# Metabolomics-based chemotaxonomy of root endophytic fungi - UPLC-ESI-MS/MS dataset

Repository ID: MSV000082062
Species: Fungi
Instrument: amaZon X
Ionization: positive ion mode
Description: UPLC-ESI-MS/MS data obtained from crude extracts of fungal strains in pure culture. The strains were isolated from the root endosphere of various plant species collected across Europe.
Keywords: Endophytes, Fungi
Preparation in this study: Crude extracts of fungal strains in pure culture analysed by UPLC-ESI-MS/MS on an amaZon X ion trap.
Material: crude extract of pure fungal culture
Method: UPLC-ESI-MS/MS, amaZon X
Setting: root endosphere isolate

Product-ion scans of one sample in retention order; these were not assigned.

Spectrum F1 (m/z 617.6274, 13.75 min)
major: 303.1781 304.1780 335.1106 388.1562 455.2386 499.3377 504.2520 573.0223 573.4197 583.3645 588.4299 598.4381 599.3708 600.2703 | moderate: 276.1152 278.2092 294.0535 301.1434 307.1787 318.3344 319.1366 320.0219 322.1705 337.1484 355.3032 437.1083 444.2500 461.1247 487.7093 491.8348 512.8351 528.3972 531.2405 558.2524 585.2806 599.2056

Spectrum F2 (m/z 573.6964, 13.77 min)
major: 537.3781 538.4648 553.3576 555.3337 556.3265 | moderate: 171.0542 214.9282 275.2003 291.1166 295.1841 307.0852 329.2053 336.1781 337.0484 349.2319 351.2300 367.2675 370.1825 376.2591 387.1982 399.2611 401.2445 415.1934 419.1760 427.2851 434.0390 459.3983 504.1783 518.4097 527.2975 535.3596 541.6782 554.2507 554.4434 555.5073 557.6080

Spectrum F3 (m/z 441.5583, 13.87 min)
major: 135.0152 161.1687 191.1094 233.1766 261.1586 423.2776 | moderate: 133.1461 165.1156 175.0467 178.9593 185.0509 187.1788 189.0398 203.0704 221.1083 230.2047 231.0844 234.9380 247.1415 248.2401 253.0844 259.1155 262.1785 269.2003 273.1472 283.0280 285.2047 287.1488 288.1437 309.1781 316.2407 325.1781 394.1782 407.3553 424.4113 425.2128

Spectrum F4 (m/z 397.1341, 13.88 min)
major: 311.2022 377.2708 | moderate: 185.0513 241.1732 251.1637 253.1077 269.1856 270.1903 293.1983 307.1601 312.1856 325.1706 378.2366 | minor: 145.1719 208.8970 211.0988 215.1908 229.1288 237.0907 240.1422 252.1794 271.0745 272.1335 280.1914 283.1313 285.0222 294.1755 295.1816 297.1052 299.1018 307.3007 314.1779 314.9278 336.3820 375.8446 379.3046

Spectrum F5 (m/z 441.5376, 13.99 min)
major: 423.3011 424.3281 | moderate: 164.1653 187.0922 207.1141 215.1393 233.1295 235.0993 243.1927 253.0582 257.1835 285.2092 287.1736 315.0677 339.0937 396.4151 405.3062 407.1406 422.3632 425.3362 | minor: 145.0483 205.2249 231.0845 270.1476 277.1479 281.0896 288.2178 309.1276 327.1639 353.2162 367.2346 371.2342 395.7104 397.2014 406.2893 421.3862

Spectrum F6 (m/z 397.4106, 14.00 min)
major: 311.1623 377.2762 | moderate: 241.0835 251.1010 269.1384 270.1501 271.1635 283.1366 293.2548 297.1104 307.1772 312.1835 325.1523 378.2862 379.3212 | minor: 159.1168 185.1090 188.1748 197.1274 213.1366 215.1781 253.1778 257.2314 297.2579 298.1559 301.2731 307.3550 308.1886 313.0776 326.1174 335.1529 337.2273 339.2772 349.2729 353.2700 373.0459

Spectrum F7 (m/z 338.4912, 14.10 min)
major: 134.0900 267.1531 | moderate: 106.0700 135.0908 266.1447 268.2060 | minor: 107.0579 133.1396 168.1341 170.0716 171.0530 226.1187 240.1924 252.2484 280.0844 281.1848 282.2104 283.2751 291.1450 297.1468 319.2314 321.2094

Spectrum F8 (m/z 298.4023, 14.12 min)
major: 279.1580 | moderate: 213.1101 225.1486 226.0957 261.2209 280.1650 | minor: 108.0358 131.1590 147.0841 151.1746 179.0843 191.1765 191.8973 194.9901 195.1933 197.8970 198.8963 201.2461 209.0222 215.0846 222.9618 227.0957 243.2023 251.1331 253.0532 262.1164 274.8331 278.1857

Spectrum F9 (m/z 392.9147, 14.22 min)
major: 149.0023 279.0167 | moderate: 113.0686 150.0040 167.0269 260.2061 260.8762 280.0216 281.1217 | minor: 114.0893 151.1557 168.0083 198.9906 215.2404 237.0843 259.2458 259.7321 269.1396 278.3048 282.0476 375.3577

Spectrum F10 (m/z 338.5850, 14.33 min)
major: 303.2803 321.2787 | moderate: 135.1136 149.1545 163.1289 191.1645 304.2958 322.3057 | minor: 109.1255 114.1099 121.1276 123.1026 125.1429 139.1094 142.1052 151.1265 153.0654 170.1944 177.1048 179.0987 181.1993 184.1632 198.1920 205.2080 207.2445 212.1610 219.1548 221.2575 226.2245 233.2175 240.1937 247.2169 251.3073 254.2328 268.2147 282.2314

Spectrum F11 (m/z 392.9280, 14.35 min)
major: 148.9983 | moderate: 166.9676 169.9681 183.9539 194.9896 197.9829 240.0486 268.1547 278.8657 279.0727 281.1580 282.0447 | minor: 113.0677 149.9321 171.9931 173.0803 173.9226 187.8756 212.0954 237.2016 251.0868 252.1139 259.9224 260.1155 260.8472 266.0961 267.1024 269.0870 280.0985 289.1072 296.2088 324.1438 352.1739 373.1542 375.1803 375.4042

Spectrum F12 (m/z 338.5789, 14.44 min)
major: 303.2878 321.2665 | moderate: 149.1426 304.3120 322.2402 | minor: 107.1316 109.0933 111.1294 121.0437 123.1386 125.1415 128.1296 135.1675 142.1665 153.0448 163.1501 167.0885 170.1575 177.1983 179.2006 181.1760 191.1755 195.1772 205.1789 207.1022 212.1906 219.1497 233.1137 240.1821 247.1077 247.3114 251.1717 254.2740 268.1558 282.2938 322.3327

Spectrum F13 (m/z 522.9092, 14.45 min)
major: 270.2911 298.3179 | moderate: 271.3003 299.3082 | minor: 177.0579 209.1155 213.1466 255.0217 272.2420 284.1955 296.1198 296.3472 297.2788 300.3654 305.9609 311.0840 311.8039 312.3658 313.1755 321.8658 327.2718 334.2719 351.2807 367.1157 422.3408 436.2091 441.3039 477.2407 503.3016 504.3968 506.3922

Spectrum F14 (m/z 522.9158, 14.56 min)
major: 270.2829 298.3268 | moderate: 271.2987 296.2902 297.0966 299.2601 351.1060 465.2568 504.4392 505.3138 | minor: 241.1640 243.2518 250.1402 255.1529 255.9625 268.2322 335.1777 349.2534 379.1759 381.2585 409.1868 417.1157 431.2174 435.1870 436.3355 439.1725 463.2099 465.4379 475.2328 477.3526 478.3567 480.3250 483.2747 503.3854 506.7297 507.3345

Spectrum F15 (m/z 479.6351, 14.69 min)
major: 197.0798 | moderate: 198.1120 461.1972 462.1568 463.3609 | minor: 141.0774 203.1471 214.8656 249.9284 268.2314 305.0901 307.0972 308.0872 318.7094 320.2095 321.2084 329.2406 337.2263 355.1023 391.3518 393.2984 394.1156 398.1994 405.2719 407.4350 419.3006 421.4112 425.2412 431.2084 433.2176 435.2629 442.3140 445.0531 459.3308 460.3772 461.4607

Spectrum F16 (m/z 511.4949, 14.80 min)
major: 255.0803 | moderate: 197.0657 256.0778 | minor: 213.0868 257.1598 280.1470 283.2063 295.2719 347.9634 348.2134 349.2415 351.0217 385.1758 390.1469 395.1883 407.2419 408.2818 421.2862 438.2168 439.2721 453.2040 454.2405 463.2717 465.0676 469.1930 475.3669 491.2393 492.3061 493.3054 494.2807 495.3834

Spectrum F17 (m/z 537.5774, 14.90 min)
major: 255.1302 | moderate: 197.0796 256.1436 | minor: 213.0571 215.0015 257.1466 297.1359 374.1039 375.1160 453.1315 479.2604 491.2830 519.2885 527.2719 527.6227

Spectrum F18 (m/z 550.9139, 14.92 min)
major: 298.3185 | moderate: 299.3401 535.2839 | minor: 283.0308 293.2259 295.1572 295.7468 296.2345 326.2393 341.2835 343.2071 393.1004 419.2523 421.2947 423.3146 425.1898 434.2039 436.3442 447.2449 461.1933 461.4378 465.2311 479.2167 491.1851 505.3028 513.1917 517.4392 531.3313 532.3845 533.1347 533.3713 533.7551 534.0775 534.4003 535.5533 549.0842

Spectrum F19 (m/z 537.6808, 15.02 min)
major: 255.1172 | moderate: 197.0467 213.0680 256.1837 497.1683 | minor: 195.0184 214.0407 251.1411 257.0756 290.0841 297.1465 298.3032 352.3657 365.2413 378.1785 396.4840 418.3992 425.0844 436.2614 437.1483 472.9314 477.2446 479.3502 490.2538 490.7485 491.2964 493.1576 494.1216 495.2506 502.4062 518.4014 519.1160 521.3546 527.1791 527.7413 528.2732

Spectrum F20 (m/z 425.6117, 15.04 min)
major: 407.2816 | moderate: 186.2143 240.9621 244.2614 253.1416 255.0854 269.0896 283.1016 301.0192 315.0526 322.2233 333.2636 337.2405 341.1830 354.1671 357.1469 365.1488 366.2663 368.1362 379.2188 381.1455 382.3286 392.0592 394.4090 398.8343 406.2338 406.8163 408.2951 | minor: 126.9941 155.0308 241.2302 281.1472 282.2427 342.0271 391.1976 409.2084

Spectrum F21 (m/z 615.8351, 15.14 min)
major: 335.1475 | moderate: 336.1917 597.3779 | minor: 229.0010 279.0219 283.1747 317.1884 319.1514 323.0751 333.1863 334.1396 337.1945 339.1793 358.1101 358.3179 371.0243 404.2948 415.2049 426.2404 457.2549 458.1159 466.4319 475.1061 505.2095 514.3969 541.2865 551.3474 558.2725 571.3860 572.2960 595.8073 596.8744 598.3038 599.2424 599.8356 600.2457

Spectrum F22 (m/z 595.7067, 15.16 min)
major: 313.1510 | moderate: 255.1026 271.0774 314.1302 | minor: 185.1251 213.0547 256.1429 272.1629 297.0410 315.1115 316.1422 317.2511 318.1579 428.9922 469.1951 479.2750 506.3474 509.2408 537.4037 543.0220 559.4679 561.3256 576.3376 577.3203 593.5117

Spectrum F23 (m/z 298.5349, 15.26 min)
major: 270.1783 279.1998 | moderate: 109.1152 175.1157 197.0529 252.0219 261.2407 | minor: 268.3290 271.2397 278.3328

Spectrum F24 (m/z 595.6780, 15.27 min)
major: 313.1860 | moderate: 255.1523 271.0876 314.2275 | minor: 212.9859 256.1291 257.0819 272.0739 311.1783 315.1312 317.1772 319.1158 379.0220 435.3344 436.1780 443.3341 462.6501 480.4408 509.3484 510.1156 533.1937 537.1489 550.3382 551.2064 552.2863 576.2157 576.5082 577.3483 585.2645

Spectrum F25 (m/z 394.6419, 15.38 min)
major: 134.1163 | moderate: 135.1078 322.2314 323.2145 | minor: 115.0710 119.0843 133.0867 210.1142 252.1447 282.2134 295.1771 308.2346 309.2276 324.2356 325.2301

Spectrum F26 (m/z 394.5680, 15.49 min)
major: 134.1059 268.1484 323.2373 | moderate: 267.1487 269.1608 322.2042 | minor: 119.0732 135.0889 148.1238 171.1876 191.0510 199.0897 210.0222 211.0614 223.0639 225.1082 226.2255 235.1727 251.1721 252.1391 253.0807 265.1233 282.2085 283.1367 291.1705 292.1104 297.1969 308.2509 309.2249 324.2668 325.2888 335.2218 336.1846 338.2395 339.2788 376.3201

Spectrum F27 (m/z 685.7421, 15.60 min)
major: 351.1613 405.1681 593.8344 625.3968 640.1454 683.2629 | moderate: 196.1155 227.0531 263.2406 291.1469 301.1198 367.4279 374.6533 387.2094 445.1473 460.2763 461.7328 515.2193 584.2414 597.2299 603.9281 609.8046 616.4041 620.3965 629.2095 630.2136 637.1187 637.3066 640.2880 664.5860 666.4141 681.5215 681.7118 682.8978 683.4924 683.7153

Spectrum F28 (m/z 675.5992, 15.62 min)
major: 335.2049 336.1797 391.2000 419.1322 541.3221 637.4124 673.3990 | moderate: 263.0343 323.2405 337.2117 350.1108 363.2303 392.1606 448.2071 449.2195 518.7722 533.2330 549.2940 551.8032 557.3668 562.3016 563.2923 573.2966 599.3063 613.3928 615.4467 617.3483 618.4627 638.3359 641.0223 655.5028 657.3098 658.4070 669.4133 669.8745 670.3942

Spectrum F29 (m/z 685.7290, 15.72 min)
major: 371.1286 387.2187 429.2670 489.3164 613.2783 | moderate: 331.2717 374.9908 380.2093 388.2590 402.3343 430.2498 442.2719 458.9916 465.1780 479.1473 484.1182 494.3654 506.2408 531.2721 548.2404 555.2828 571.3856 597.3030 611.2950 619.3129 625.2468 639.4599 640.9908 649.2861 650.3967 651.2718 664.3038 666.5538 667.7737 683.1479 683.4609

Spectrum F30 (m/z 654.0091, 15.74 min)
major: 371.2104 | moderate: 313.1609 317.1776 329.1442 372.2085 373.2048 375.2357 | minor: 255.1750 271.0764 310.3347 314.1293 318.1902 319.1921 330.2006 331.2054 369.1693 374.2216 376.1829 397.8032 409.8405 419.2694 437.1163 471.4906 507.3427 552.3031 567.2941 582.2719 583.3978 595.3553 597.4645 610.3350 626.0855 635.3981 635.7760 636.4205 637.3791

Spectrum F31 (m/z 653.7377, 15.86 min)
major: 317.1609 371.2298 373.1879 | moderate: 313.1540 318.1737 329.1107 372.2344 | minor: 314.2399 369.1765 374.1944 375.2847 390.4456 394.0554 395.0316 409.2405 411.2544 425.4813 449.2596 481.3654 485.8971 518.8815 527.4607 551.4548 567.2980 567.8043 595.3208 600.4270 606.2900 609.3541 616.2283 618.4301 621.2995 629.0094 634.2484 637.1942 651.6115

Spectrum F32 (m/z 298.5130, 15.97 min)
major: 124.0530 163.0837 184.2388 199.1148 227.0842 238.0847 254.2718 268.3023 270.2720 | moderate: 255.0519 279.0210

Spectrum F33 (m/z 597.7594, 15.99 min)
major: 317.1743 593.4768 595.3075 | moderate: 318.1746 331.1865 425.2941 563.3582 578.3187 579.3593 580.3961 594.4477 | minor: 177.0258 269.2398 310.3143 311.1359 315.1925 319.1747 381.1411 381.3134 429.4793 437.2672 455.3720 465.2501 469.3083 495.3264 505.3100 509.1498 510.1826 511.2874 523.4723 550.3266 559.3812 561.3276 577.4912 581.4734 592.1525

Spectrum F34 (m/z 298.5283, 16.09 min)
major: 199.0218 270.2737 279.1478 | moderate: 176.9275 183.0531 283.2402 296.3344 | minor: 252.7699

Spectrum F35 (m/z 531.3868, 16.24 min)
major: 493.3791 | moderate: 349.1011 432.3527 435.3371 471.3423 485.2310 489.1768 494.3204 511.3916 512.3877 513.2977 514.2299 515.3303 529.3427 | minor: 161.0531 195.0421 227.0648 297.3284 331.2680 342.3415 359.2449 365.1472 377.1860 395.2882 415.2023 443.3582 459.1235 473.2518 482.3889 486.2620 487.2320 488.3186 495.3896 512.9167 513.4566 514.6816

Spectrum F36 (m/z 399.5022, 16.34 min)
major: 299.0481 311.2673 341.2556 381.2294 | moderate: 141.9541 147.1062 168.9597 171.1155 217.0171 218.1023 259.1186 266.2719 272.2632 281.1885 283.2105 296.2849 297.1956 312.8052 316.0789 316.2762 324.1470 328.2547 329.2216 344.1121 353.1376 355.2615 360.0535 362.2613 363.2093 377.7112 380.3685 382.2439 382.4686 383.0577 385.3346 397.3954

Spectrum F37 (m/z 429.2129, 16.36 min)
major: 311.2484 | moderate: 301.1422 309.2844 310.2586 371.2587 409.2718 411.2697 412.3478 | minor: 167.1049 188.9207 232.2423 235.2716 261.0647 282.9880 285.2430 302.0451 304.2094 312.8664 315.0821 324.2303 326.1478 342.2052 345.1474 355.2404 359.1476 365.4068 370.9188 381.4470 382.3064 385.0484 387.2940 393.2688 393.9304 397.1685 410.2072 412.1167

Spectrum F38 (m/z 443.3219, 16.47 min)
major: 261.0807 311.3003 385.2609 424.2261 | moderate: 146.1155 161.0884 171.1063 175.0807 189.1493 201.1182 203.0403 221.1488 231.1608 232.1625 243.0253 257.1232 271.0635 275.1596 283.2481 286.1780 287.1016 323.3196 329.1616 345.1797 359.2108 364.3033 367.2531 375.8680 381.2888 382.8041 399.2448 425.3510 426.4367 427.0861 427.4061 441.3223

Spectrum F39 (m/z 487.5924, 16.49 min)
major: 264.1176 305.0930 315.1520 470.2655 471.2672 485.3354 | moderate: 161.0355 203.0273 219.0786 297.0941 299.0811 311.2067 317.2457 319.1657 343.1769 355.1765 391.3614 394.3459 428.9140 429.2372 430.2487 431.2547 433.1744 435.3559 437.3076 440.3334 441.2873 442.1281 443.2468 445.1490 450.0531 468.2999 468.4744 469.3529 470.4635 483.1227

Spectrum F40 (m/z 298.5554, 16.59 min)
major: 204.9033 213.0524 269.3344 270.3345 273.2406 282.3033 | moderate: 151.0208 172.9908 182.9269 201.1452 268.2704 278.8012
